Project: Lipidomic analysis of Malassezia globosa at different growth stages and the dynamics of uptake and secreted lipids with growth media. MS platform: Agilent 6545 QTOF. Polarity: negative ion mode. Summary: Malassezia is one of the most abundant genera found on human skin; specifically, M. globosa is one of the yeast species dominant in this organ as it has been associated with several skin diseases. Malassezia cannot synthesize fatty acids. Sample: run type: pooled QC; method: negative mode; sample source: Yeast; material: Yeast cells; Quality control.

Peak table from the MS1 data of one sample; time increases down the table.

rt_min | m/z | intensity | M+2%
18.56 | 1278.103 | 1.2e3 | -
18.56 | 461.331 | 1.1e3 | -
18.56 | 1157.169 | 2.4e3 | -
18.58 | 1161.167 | 1.3e3 | -
18.59 | 219.049 | 1.7e3 | -
18.59 | 257.938 | 1.1e3 | -
18.59 | 247.062 | 1.1e3 | -
18.59 | 190.019 | 1.8e3 | -
18.61 | 249.021 | 1.4e3 | -
18.61 | 201.022 | 1.2e3 | -
18.61 | 149.005 | 1.5e3 | -
18.61 | 532.319 | 1.3e3 | -
18.62 | 533.317 | 1.0e3 | -
18.62 | 474.313 | 1.2e3 | -
18.64 | 157.014 | 2.2e3 | -
18.65 | 247.024 | 1.2e3 | -
18.66 | 472.315 | 1.2e3 | -
18.67 | 461.330 | 1.5e3 | -
18.67 | 218.052 | 1.1e3 | -
18.67 | 129.021 | 1.5e3 | -
18.67 | 556.373 | 1.0e3 | -
18.68 | 340.204 | 1.1e3 | -
18.69 | 473.313 | 1.9e3 | -
18.69 | 1157.170 | 2.1e3 | -
18.70 | 1159.168 | 2.3e3 | -
18.70 | 429.304 | 1.6e3 | -
18.72 | 557.372 | 1.1e3 | -
18.76 | 1098.203 | 1.1e3 | 72
18.76 | 145.049 | 1.3e3 | -
18.77 | 1027.868 | 1.0e3 | -
18.78 | 457.299 | 1.0e3 | -
18.79 | 1404.335 | 1.2e3 | 86
18.79 | 1305.335 | 1.4e3 | -
18.80 | 187.003 | 2.8e3 | -
18.80 | 233.009 | 2.0e3 | -
18.81 | 1403.334 | 1.1e3 | -
18.81 | 128.998 | 1.2e3 | -
18.83 | 186.007 | 1.4e3 | -
18.84 | 326.189 | 1.2e3 | -
18.85 | 543.318 | 1.1e3 | -
18.86 | 1345.276 | 1.7e3 | -
18.87 | 297.048 | 1.6e3 | -
18.88 | 1232.282 | 1.0e3 | -
18.89 | 415.321 | 1.7e3 | -
18.95 | 218.031 | 1.2e3 | -
18.95 | 1013.880 | 1.1e3 | -
18.95 | 201.020 | 1.2e3 | -
18.98 | 559.328 | 1.2e3 | -
18.99 | 143.901 | 2.6e3 | -
18.99 | 154.984 | 1.1e3 | -
19.00 | 265.150 | 1.5e3 | -
19.00 | 163.003 | 1.1e3 | -
19.02 | 129.021 | 1.4e3 | -
19.02 | 175.021 | 1.2e3 | -
19.03 | 257.937 | 1.2e3 | -
19.03 | 1223.133 | 1.1e3 | -
19.04 | 1222.135 | 1.8e3 | -
19.05 | 235.023 | 1.1e3 | -
19.06 | 175.003 | 2.5e3 | -
19.06 | 1057.046 | 1.1e3 | -
19.07 | 172.008 | 1.0e3 | -
19.11 | 326.188 | 1.4e3 | -
19.11 | 219.026 | 1.0e3 | -
19.12 | 680.622 | 1.6e3 | -
19.12 | 234.026 | 1.4e3 | -
19.14 | 190.019 | 1.6e3 | -
19.14 | 461.330 | 1.4e3 | -
19.15 | 559.328 | 1.4e3 | -
19.15 | 102.005 | 1.1e3 | -
19.15 | 186.956 | 1.0e3 | -
19.16 | 255.233 | 1.2e3 | -
19.19 | 206.014 | 1.1e3 | -
19.20 | 219.028 | 1.5e3 | -
19.20 | 1310.125 | 1.3e3 | 53
19.22 | 1543.357 | 1.5e3 | -
19.22 | 1565.370 | 1.1e3 | -
19.22 | 174.007 | 2.0e3 | -
19.23 | 1469.368 | 1.7e3 | -
19.23 | 167.038 | 1.1e3 | -
19.23 | 1495.367 | 2.5e3 | 109
19.23 | 1471.367 | 2.2e3 | 59
19.23 | 297.048 | 1.6e3 | -
19.24 | 149.009 | 2.2e3 | -
19.24 | 1536.360 | 2.0e3 | -
19.24 | 1487.358 | 1.5e3 | 92
19.24 | 1583.366 | 1.2e3 | 65
19.24 | 166.042 | 1.7e3 | -
19.24 | 1566.369 | 1.4e3 | 74
19.24 | 1494.365 | 1.2e3 | -
19.25 | 1470.369 | 2.3e3 | -
19.25 | 1512.358 | 1.2e3 | -
19.26 | 593.131 | 1.0e3 | -
19.27 | 1098.203 | 1.2e3 | -
19.28 | 191.016 | 1.6e3 | -
19.30 | 1099.202 | 1.3e3 | -
19.30 | 335.013 | 1.3e3 | -
19.30 | 1097.202 | 1.2e3 | -
19.30 | 1503.157 | 1.1e3 | -
19.30 | 163.003 | 1.1e3 | -
19.33 | 207.010 | 1.3e3 | -
19.33 | 257.937 | 1.1e3 | -
19.34 | 460.315 | 2.2e3 | -
19.35 | 175.874 | 1.5e3 | -
19.37 | 1501.158 | 1.8e3 | -
19.37 | 156.014 | 1.2e3 | -
19.37 | 149.004 | 1.2e3 | -
19.37 | 1499.156 | 1.1e3 | -
19.37 | 142.925 | 1.0e3 | -
19.38 | 139.007 | 1.6e3 | -
19.38 | 1286.306 | 1.2e3 | -
19.38 | 216.015 | 1.1e3 | -
19.39 | 219.029 | 1.0e3 | -
19.39 | 1285.312 | 1.2e3 | -
19.40 | 996.080 | 1.1e3 | -
19.40 | 472.313 | 1.1e3 | -
19.41 | 218.928 | 1.8e3 | -
19.42 | 1247.216 | 1.1e3 | 92
19.43 | 997.079 | 1.0e3 | -
19.45 | 513.328 | 1.5e3 | -
19.46 | 517.322 | 1.8e3 | -
19.46 | 559.328 | 1.4e3 | -
19.46 | 248.025 | 1.2e3 | -
19.46 | 105.017 | 1.1e3 | -
19.46 | 193.012 | 1.1e3 | -
19.47 | 1500.159 | 1.5e3 | -
19.48 | 530.321 | 2.2e3 | -
19.48 | 757.567 | 1.3e3 | -
19.48 | 128.999 | 1.2e3 | -
19.49 | 785.571 | 1.7e3 | -
19.49 | 811.578 | 1.7e3 | -
19.49 | 810.580 | 1.1e3 | -
19.50 | 712.581 | 2.0e3 | -
19.50 | 769.566 | 1.1e3 | -
19.51 | 501.325 | 1.2e3 | -
19.51 | 532.320 | 1.5e3 | -
19.53 | 118.996 | 1.8e3 | -
19.53 | 715.583 | 1.2e3 | -
19.54 | 418.326 | 1.3e3 | -
19.54 | 104.001 | 1.2e3 | -
19.54 | 501.307 | 1.0e3 | -
19.55 | 104.997 | 2.4e3 | -
19.55 | 558.332 | 1.4e3 | -
19.55 | 201.021 | 1.1e3 | -
19.55 | 461.330 | 1.1e3 | -
19.56 | 133.009 | 3.2e3 | -
19.58 | 170.833 | 1.1e3 | -
19.58 | 249.022 | 1.1e3 | -
19.59 | 1480.354 | 1.5e3 | -
19.60 | 1455.333 | 1.1e3 | -
19.61 | 1448.343 | 1.9e3 | -
19.61 | 1481.353 | 1.1e3 | 51
19.61 | 461.330 | 1.3e3 | -
19.62 | 1379.353 | 1.4e3 | -
19.62 | 1437.346 | 1.3e3 | -
19.62 | 490.321 | 1.1e3 | -
19.62 | 1423.344 | 1.1e3 | 106
19.63 | 416.325 | 1.6e3 | -
19.68 | 1278.103 | 1.3e3 | -
19.68 | 1306.301 | 1.3e3 | -
19.71 | 1421.293 | 2.5e3 | -
19.71 | 1419.294 | 1.8e3 | -
19.71 | 1423.292 | 1.2e3 | 39
19.71 | 371.068 | 1.2e3 | -
19.71 | 1307.298 | 1.6e3 | 48
19.72 | 232.013 | 1.9e3 | -
19.72 | 1279.103 | 1.2e3 | -
19.73 | 1420.295 | 2.5e3 | -
19.73 | 187.004 | 2.2e3 | -
19.73 | 233.009 | 2.2e3 | -
19.73 | 543.318 | 1.2e3 | -
19.73 | 457.300 | 1.1e3 | -
19.73 | 1422.294 | 2.0e3 | -
19.73 | 415.308 | 1.3e3 | -
19.73 | 291.052 | 1.1e3 | -
19.74 | 204.997 | 1.8e3 | -
19.74 | 204.001 | 1.2e3 | -
19.74 | 447.315 | 1.1e3 | -
19.76 | 128.998 | 1.0e3 | -
19.79 | 105.017 | 1.5e3 | -
19.81 | 694.638 | 1.5e3 | -
19.81 | 218.030 | 1.2e3 | -
19.81 | 415.307 | 1.1e3 | -
19.83 | 186.007 | 1.4e3 | -
19.89 | 113.003 | 1.7e3 | -
19.89 | 532.318 | 1.1e3 | -
19.90 | 156.014 | 1.4e3 | -
19.91 | 312.174 | 1.2e3 | -
19.92 | 224.028 | 1.5e3 | -
19.93 | 163.003 | 1.7e3 | -
19.93 | 1543.385 | 1.3e3 | -
19.93 | 297.048 | 1.2e3 | -
19.93 | 240.060 | 3.2e3 | -
19.93 | 1544.388 | 2.2e3 | 93
19.93 | 1572.385 | 1.9e3 | 49
19.93 | 241.057 | 1.7e3 | -
19.94 | 461.311 | 3.1e3 | -
19.94 | 1610.379 | 1.8e3 | -
19.94 | 415.322 | 1.5e3 | -
19.94 | 162.007 | 1.1e3 | -
19.94 | 104.001 | 1.0e3 | -
19.94 | 1616.375 | 2.4e3 | -
19.94 | 149.009 | 2.4e3 | -
19.94 | 315.077 | 1.8e3 | -
19.94 | 1569.384 | 1.7e3 | -
19.94 | 908.187 | 1.3e3 | -
19.95 | 1571.384 | 2.1e3 | -
19.95 | 1548.383 | 1.1e3 | -
19.95 | 225.026 | 1.1e3 | -
19.95 | 909.686 | 1.1e3 | -
19.96 | 1176.782 | 1.1e3 | -
19.96 | 202.019 | 1.4e3 | -
19.99 | 249.021 | 1.0e3 | -
20.04 | 143.901 | 2.7e3 | -
20.05 | 446.320 | 1.2e3 | -
20.06 | 1440.193 | 1.2e3 | -
20.07 | 309.175 | 1.4e3 | -
20.07 | 118.001 | 1.3e3 | -
20.09 | 1441.191 | 1.5e3 | -
20.10 | 513.328 | 1.4e3 | -
20.11 | 416.325 | 1.4e3 | -
20.11 | 218.031 | 1.1e3 | -
20.11 | 415.320 | 1.6e3 | -
20.13 | 340.204 | 1.1e3 | -
20.14 | 118.996 | 1.3e3 | -
20.14 | 248.971 | 1.3e3 | -
20.14 | 490.314 | 1.4e3 | -
20.15 | 186.956 | 1.1e3 | -
20.16 | 207.010 | 1.3e3 | -
20.16 | 1359.325 | 1.1e3 | -
20.17 | 203.016 | 1.7e3 | -
20.17 | 462.314 | 1.4e3 | -
20.17 | 1442.190 | 1.3e3 | -
20.18 | 1361.326 | 1.2e3 | 49
20.18 | 149.004 | 1.1e3 | -
20.19 | 1439.193 | 1.1e3 | -
20.19 | 255.234 | 1.1e3 | -
20.20 | 532.319 | 1.4e3 | -
20.23 | 415.320 | 1.7e3 | -
20.24 | 205.014 | 2.4e3 | -
20.24 | 219.029 | 1.2e3 | -
20.24 | 157.013 | 1.7e3 | -
20.25 | 559.327 | 1.2e3 | -
20.26 | 139.007 | 1.4e3 | -
20.26 | 447.314 | 1.3e3 | -
20.27 | 191.016 | 2.1e3 | -
20.28 | 461.331 | 1.3e3 | -
20.29 | 104.997 | 1.7e3 | -
20.29 | 825.630 | 1.3e3 | -
20.30 | 337.207 | 1.9e3 | -
20.32 | 559.330 | 1.0e3 | -
20.32 | 1502.164 | 1.0e3 | -
20.33 | 132.013 | 1.3e3 | -
20.34 | 531.318 | 2.3e3 | -
20.35 | 162.007 | 1.2e3 | -
20.35 | 1457.373 | 1.2e3 | 33
20.36 | 175.003 | 1.8e3 | -
20.36 | 1522.361 | 1.8e3 | -
20.36 | 1453.373 | 1.3e3 | -
20.38 | 175.874 | 1.2e3 | -
20.39 | 146.012 | 1.3e3 | -
20.39 | 116.928 | 1.8e3 | -
20.39 | 297.154 | 1.3e3 | -
20.40 | 147.009 | 1.8e3 | -
20.40 | 429.304 | 1.6e3 | -
20.41 | 204.018 | 2.2e3 | -
20.42 | 162.007 | 1.0e3 | -
20.42 | 190.019 | 1.5e3 | -
20.43 | 206.015 | 1.3e3 | -
20.44 | 218.928 | 1.9e3 | -
20.45 | 1494.315 | 1.8e3 | -
20.45 | 118.996 | 1.4e3 | -
20.46 | 460.315 | 1.9e3 | -
20.46 | 235.023 | 1.1e3 | -
20.46 | 1379.318 | 1.9e3 | -
20.47 | 516.325 | 2.4e3 | -
20.47 | 1496.313 | 2.0e3 | 34
20.47 | 297.049 | 1.5e3 | -
20.48 | 1380.320 | 2.2e3 | 92
20.48 | 129.021 | 1.5e3 | -
20.48 | 458.319 | 1.3e3 | -
20.48 | 134.895 | 1.3e3 | -
20.49 | 1493.314 | 1.4e3 | -
20.49 | 371.067 | 1.2e3 | -
20.50 | 156.014 | 1.2e3 | -
20.50 | 189.023 | 1.0e3 | -
20.51 | 415.319 | 1.3e3 | -
20.55 | 415.315 | 1.2e3 | -
20.56 | 783.564 | 1.3e3 | -
20.56 | 232.013 | 1.4e3 | -
20.56 | 115.002 | 1.1e3 | -
20.57 | 187.004 | 2.4e3 | -
20.57 | 1684.397 | 1.6e3 | -
20.57 | 204.001 | 1.6e3 | -
20.57 | 1690.395 | 2.9e3 | 33
20.57 | 149.009 | 2.2e3 | -
20.57 | 105.017 | 1.5e3 | -
20.57 | 167.038 | 1.1e3 | -
20.58 | 944.699 | 2.6e3 | -
20.58 | 1644.402 | 2.0e3 | 80
20.58 | 1617.405 | 1.4e3 | -
20.58 | 1441.190 | 1.1e3 | -
20.58 | 1622.402 | 1.0e3 | -
20.58 | 166.042 | 1.6e3 | -
20.58 | 157.012 | 1.4e3 | -
20.58 | 447.314 | 1.4e3 | -
20.58 | 1643.401 | 1.2e3 | -
20.58 | 399.312 | 1.0e3 | -
20.58 | 446.320 | 1.0e3 | -
20.59 | 472.317 | 1.3e3 | -
20.59 | 291.052 | 1.2e3 | -
20.59 | 429.269 | 1.0e3 | -
20.60 | 207.011 | 1.2e3 | -
20.60 | 145.049 | 1.5e3 | -
20.61 | 186.007 | 2.2e3 | -
20.61 | 218.053 | 1.4e3 | -
20.61 | 219.049 | 2.7e3 | -
20.61 | 457.300 | 1.8e3 | -
20.62 | 233.009 | 2.2e3 | -
20.62 | 128.998 | 1.3e3 | -
20.64 | 415.307 | 1.5e3 | -
20.65 | 415.321 | 1.1e3 | -
20.69 | 543.318 | 1.3e3 | -
20.69 | 205.052 | 1.0e3 | -
20.71 | 805.983 | 1.0e3 | -
20.75 | 157.015 | 1.5e3 | -
20.77 | 335.013 | 1.1e3 | -
20.80 | 381.232 | 1.4e3 | -
20.83 | 337.207 | 2.1e3 | -
20.86 | 825.630 | 1.4e3 | -
20.86 | 235.023 | 1.0e3 | -
20.86 | 129.021 | 1.0e3 | -
20.87 | 248.971 | 1.1e3 | -
20.87 | 201.022 | 1.1e3 | -
20.90 | 217.012 | 1.4e3 | -
20.92 | 755.626 | 1.5e3 | -
20.92 | 102.005 | 1.4e3 | -
20.93 | 461.332 | 1.1e3 | -
20.95 | 105.017 | 1.5e3 | -
20.95 | 557.369 | 1.2e3 | -
20.97 | 128.001 | 1.0e3 | -
20.97 | 139.006 | 1.7e3 | -
20.97 | 218.928 | 1.4e3 | -
20.97 | 162.007 | 1.4e3 | -
20.97 | 490.317 | 1.1e3 | -
20.98 | 186.956 | 1.1e3 | -
20.98 | 461.329 | 1.0e3 | -
21.01 | 1603.374 | 1.6e3 | -
21.01 | 1527.397 | 1.2e3 | -
21.01 | 503.322 | 1.1e3 | -
21.02 | 1596.382 | 2.1e3 | -
21.02 | 416.325 | 1.5e3 | -
21.03 | 1529.390 | 1.6e3 | -
21.03 | 453.292 | 1.2e3 | -
21.03 | 1527.385 | 1.0e3 | -
21.04 | 157.014 | 1.2e3 | -
21.04 | 514.326 | 3.0e3 | -
21.06 | 104.001 | 1.3e3 | -
21.06 | 725.644 | 1.2e3 | -
21.06 | 191.015 | 1.5e3 | -
21.06 | 326.189 | 1.2e3 | -
21.07 | 458.317 | 1.1e3 | -
21.07 | 163.003 | 1.0e3 | -
21.08 | 429.304 | 1.4e3 | -
21.10 | 460.315 | 1.9e3 | -
21.10 | 204.996 | 1.1e3 | -
21.13 | 129.021 | 1.1e3 | -
21.14 | 730.621 | 1.8e3 | -
21.14 | 297.048 | 2.1e3 | -
21.14 | 1758.417 | 1.3e3 | -
21.15 | 143.901 | 2.4e3 | -
21.15 | 530.322 | 1.6e3 | -
21.15 | 415.319 | 1.5e3 | -
21.15 | 1711.411 | 1.0e3 | 52
21.15 | 982.207 | 1.0e3 | -
21.16 | 1695.421 | 1.8e3 | -
21.16 | 371.067 | 1.4e3 | -
21.16 | 1691.419 | 1.2e3 | -
21.16 | 1717.422 | 1.2e3 | -
21.16 | 158.976 | 1.1e3 | -
21.16 | 1733.417 | 1.0e3 | 71
21.16 | 461.311 | 3.0e3 | -
21.16 | 1454.337 | 2.8e3 | -
21.16 | 1458.335 | 1.4e3 | -
21.17 | 149.010 | 2.1e3 | -
21.17 | 1453.337 | 1.8e3 | -
21.17 | 225.026 | 1.3e3 | -
21.17 | 453.293 | 1.2e3 | -
21.17 | 1571.330 | 1.1e3 | -
21.17 | 1569.331 | 2.0e3 | -
21.18 | 1567.331 | 1.6e3 | -
21.18 | 234.026 | 1.0e3 | -
21.19 | 756.628 | 1.2e3 | -
21.19 | 1570.331 | 1.5e3 | -
21.19 | 461.330 | 1.2e3 | -
21.19 | 490.315 | 1.0e3 | -
21.20 | 462.314 | 1.3e3 | -
21.24 | 102.005 | 1.7e3 | -
21.26 | 487.352 | 1.7e3 | -
21.26 | 235.023 | 1.1e3 | -
21.27 | 202.019 | 1.4e3 | -
